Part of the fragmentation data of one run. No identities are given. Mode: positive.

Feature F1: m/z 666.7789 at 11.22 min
117.0916	3
313.1939	5
331.2036	4
351.2259	3
380.2477	6
389.2526	7
409.2630	9
409.7671	3
438.2845	8
447.2879	7
467.3110	4
496.3259	6
505.3363	5
525.3488	3
563.3744	6
621.4166	6
663.4606	3
666.7766	100

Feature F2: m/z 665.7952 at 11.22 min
117.0912	60
175.1324	51
186.1232	41
351.2264	38
380.2395	51
389.2512	55
409.2621	100
438.2838	87
438.7871	44
447.2893	99
448.2887	42
467.3060	90
467.8132	46
505.3346	76
525.3463	41
563.3732	60
621.4128	73
663.4530	39

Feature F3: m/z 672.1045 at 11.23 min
423.1846	3
667.7814	8
668.1172	19
668.4515	90
668.7858	100
669.1207	48
669.4559	12
669.7935	3
672.1100	17

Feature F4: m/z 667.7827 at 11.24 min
666.7756	3
667.1096	3
667.4481	89
667.7825	100
668.1172	61

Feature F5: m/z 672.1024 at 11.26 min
667.4474	3
667.7841	8
668.1198	25
668.4503	96
668.7854	100
669.1191	49
669.4534	12
669.7878	4
672.1066	14

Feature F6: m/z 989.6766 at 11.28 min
337.1029	1
667.4515	1
668.1198	2
989.6754	100

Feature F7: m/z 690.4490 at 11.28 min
667.4487	77
667.7832	100
668.1173	79
668.4516	33
668.7874	14
678.7674	3
686.7914	11
687.1287	11
687.4640	11
687.7955	4

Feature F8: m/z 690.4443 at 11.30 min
667.4476	81
667.7824	100
668.1173	61
668.4521	20
668.7904	13
678.0970	4
686.7920	13
687.1275	13
687.4509	11

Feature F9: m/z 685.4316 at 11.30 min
117.9591	1
261.1360	1
667.4479	39
667.7830	33
668.1170	21
668.4515	9
668.7812	2
685.4294	100

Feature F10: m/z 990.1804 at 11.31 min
667.4465	4
667.7867	2
668.1194	1
679.4600	1
990.1765	100

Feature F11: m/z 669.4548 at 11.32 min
667.4474	90
667.7820	100

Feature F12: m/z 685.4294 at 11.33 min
667.4468	13
667.7838	13
668.1155	5
668.4521	2
668.7866	1
685.4297	100

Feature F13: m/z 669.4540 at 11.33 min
667.4474	92
667.7818	100

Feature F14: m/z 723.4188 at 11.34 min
667.4481	17
667.7818	23
668.1135	13
668.4516	5
685.4283	100
686.4336	32

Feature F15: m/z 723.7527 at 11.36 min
667.4483	48
667.7814	57
668.1138	37
668.4477	13
685.4301	100
686.4362	28
687.4418	4

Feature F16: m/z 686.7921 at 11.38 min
667.4473	42
667.7818	40
668.1156	23
668.4507	12
668.7841	3
686.7927	100

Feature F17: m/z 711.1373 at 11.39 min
158.9661	5
229.1049	5
345.1853	3
365.1349	4
667.3590	5
667.4473	31
667.7852	41
668.1174	27
668.4496	10
668.7861	5
669.1158	4
686.1283	11
686.4556	18
686.7951	37
687.1288	22
687.4611	19
687.8052	6
708.1623	7
709.1489	7
711.1366	100

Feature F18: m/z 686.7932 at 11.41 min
409.2605	1
667.4487	21
667.6913	1
667.7847	21
668.1160	12
668.4506	3
668.7851	2
686.7935	100

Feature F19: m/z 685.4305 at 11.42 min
129.9920	4
438.2910	4
563.3673	3
667.4464	82
667.7825	100
668.1154	36
668.4480	15
668.7892	3
679.4639	4
683.1041	3
683.7706	4
685.4290	68

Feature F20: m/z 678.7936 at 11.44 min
337.1003	5
351.2226	3
365.1327	9
387.2371	3
408.2596	4
409.2635	4
438.2845	8
445.2723	5
447.2903	5
466.2998	4
467.3011	6
496.3260	5
496.8225	3
524.8409	3
554.3663	4
563.3705	4
582.3781	4
661.4423	6
661.7733	4
676.7786	100
677.1130	98

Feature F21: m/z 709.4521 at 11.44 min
129.9872	10
345.1841	4
365.1345	10
366.1275	4
667.4453	24
667.7845	27
668.1185	13
668.4457	4
686.1174	17
686.2482	5
686.4559	48
686.7944	100
686.8903	4
687.1301	97
687.4645	57
687.8016	27
688.1291	7
705.7983	7
706.1358	5
707.1677	8
707.4642	5

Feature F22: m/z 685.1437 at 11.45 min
115.0757	6
115.9639	6
157.1209	6
215.1490	9
438.2856	11
438.7863	8
467.3021	12
496.3286	8
583.4035	7
603.4091	7
667.4451	100
667.7816	85
668.1156	41
668.4532	13
679.4477	8
681.8353	7
683.4269	8

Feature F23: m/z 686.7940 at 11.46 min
667.4456	5
667.7791	5
668.1154	3
668.4512	1
686.7939	100

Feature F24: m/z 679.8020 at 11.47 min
115.0746	9
117.0924	6
158.9639	4
233.1736	5
313.1980	4
337.1067	7
351.2216	8
365.1347	13
371.2417	5
380.2434	8
380.7403	10
389.2495	10
409.2623	11
409.7670	6
438.2855	17
438.7849	8
439.2903	5
445.2715	7
447.2927	10
466.3008	8
467.3054	13
467.8080	10
496.3268	13
524.3403	6
525.3518	8
525.8470	4
545.3630	5
554.3671	5
554.8750	4
661.4405	9
661.7814	4
676.7778	97
677.1130	100
677.4473	84
677.7816	39
678.1107	11

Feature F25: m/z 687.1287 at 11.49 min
667.4492	2
667.7812	2
668.1147	1
668.4467	1
685.4266	1
687.1294	100

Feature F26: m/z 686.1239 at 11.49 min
129.9860	1
380.2448	1
409.2609	2
409.7682	1
438.2806	3
447.2914	3
467.3085	1
503.3159	1
525.3414	2
554.3676	1
667.4462	6
667.7815	6
668.1181	4
686.1218	100

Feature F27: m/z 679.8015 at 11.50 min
117.0901	8
175.1324	7
313.1967	8
365.1333	18
371.2365	9
380.2427	10
380.7460	8
389.2495	17
408.2564	8
409.2644	25
409.7629	17
429.2759	8
438.2844	32
438.7853	9
447.2914	20
448.2908	10
466.2950	9
467.3048	30
467.8059	13
496.3248	21
496.8245	11
497.3304	8
505.3290	11
525.3448	18
554.3700	10
554.8629	8
563.3670	10
612.4102	7
621.4130	8
661.4410	13
661.7731	8
676.7787	87
677.1127	100
677.4507	66
677.7813	37
678.1200	11

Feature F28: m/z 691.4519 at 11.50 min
667.4470	16
667.7800	15
668.1176	12
668.4529	5
687.1358	5
687.4644	16
687.7988	100
688.1321	61
688.4673	31
688.7974	5
689.1387	4
691.4552	15

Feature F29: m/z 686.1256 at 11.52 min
226.9537	2
351.2243	2
389.2479	2
409.2630	3
438.2822	3
447.2838	2
467.3037	3
496.3361	2
525.3463	2
554.8690	2
563.3755	2
621.4048	2
667.4443	7
667.7798	7
668.1158	2
679.4569	2
686.1213	100

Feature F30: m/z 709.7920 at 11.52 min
667.7882	3
686.1228	3
686.4673	4
686.7952	71
687.1289	100
687.4626	65
687.7975	25
688.1307	10

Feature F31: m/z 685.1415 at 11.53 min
175.1321	43
313.1931	37
389.2450	42
409.2639	100
438.2862	79
438.7842	73
447.2923	70
467.3080	67
496.3253	40
525.3434	47
563.3724	60
621.4113	38
667.4424	60
667.7778	80
679.4551	74

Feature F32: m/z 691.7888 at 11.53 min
90.9788	4
226.9476	4
667.4500	13
667.7848	27
668.1155	21
668.4514	6
687.1258	4
687.4667	13
687.7975	34
688.1287	100
688.4657	83
688.8005	33
689.1332	9
691.7885	73

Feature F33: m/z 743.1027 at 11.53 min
90.9764	4
129.9868	6
216.9199	4
226.9482	6
265.9593	3
668.1160	4
686.1207	7
686.4655	5
686.7923	70
687.1313	100
687.4629	56
687.7966	25
688.1288	11
688.4781	4

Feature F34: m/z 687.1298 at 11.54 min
686.1240	3
686.4574	4
686.7952	90
687.1299	100
687.4643	63

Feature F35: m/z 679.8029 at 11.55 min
117.0915	44
175.1310	35
186.1224	23
313.1949	33
322.2017	21
331.2089	20
351.2208	51
365.1310	31
371.2377	24
380.2437	78
380.7433	27
389.2499	52
409.2626	85
409.7654	42
437.2821	20
438.2867	100
438.7840	43
447.2918	67
467.3057	91
467.8080	59
487.3228	25
496.3258	70
496.8267	46
505.3291	26
525.3475	56
525.8502	32
554.3680	31
554.8658	26
583.8878	21
603.4041	20
612.4127	19
661.4468	20
676.7856	58
677.1127	73
677.4481	73
677.7798	29

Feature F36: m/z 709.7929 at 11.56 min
686.1221	3
686.7952	96
687.1293	100
687.4643	69
687.8002	32
688.1342	12
688.4689	4
706.1451	3
706.4767	3

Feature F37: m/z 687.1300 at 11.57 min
686.1243	2
686.4578	2
686.7952	86
687.1299	100
687.4644	61

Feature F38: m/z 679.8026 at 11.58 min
117.0910	32
157.1194	19
175.1329	29
186.1231	26
313.1968	23
331.2068	21
342.2176	27
351.2220	31
351.7233	24
365.1345	21
371.2423	18
380.2433	59
380.7470	29
389.2491	60
409.2652	71
409.7661	37
438.2859	100
438.7871	54
439.2859	19
447.2907	50
467.3037	92
467.8086	30
496.3250	75
496.8292	36
505.3333	34
525.3475	51
525.8467	18
554.3659	43
554.8683	19
563.3712	18
583.3877	21
583.8925	20
621.4152	18
676.7768	31
677.1120	30
677.4509	33

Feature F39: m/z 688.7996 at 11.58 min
686.7953	88
687.1297	100

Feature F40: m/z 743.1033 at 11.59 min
226.9504	6
686.7947	97
687.1309	100
687.2339	3
687.4647	66
687.7966	29
688.1358	11

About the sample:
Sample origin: Homo sapiens
Acquired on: maXis
Material: rectal swab
Treatment: before probiotic supplement
Clinical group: pregnant
Method: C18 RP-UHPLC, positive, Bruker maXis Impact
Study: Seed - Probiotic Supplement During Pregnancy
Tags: vaginal swabs, rectal swabs, urine, probiotic, pregnant
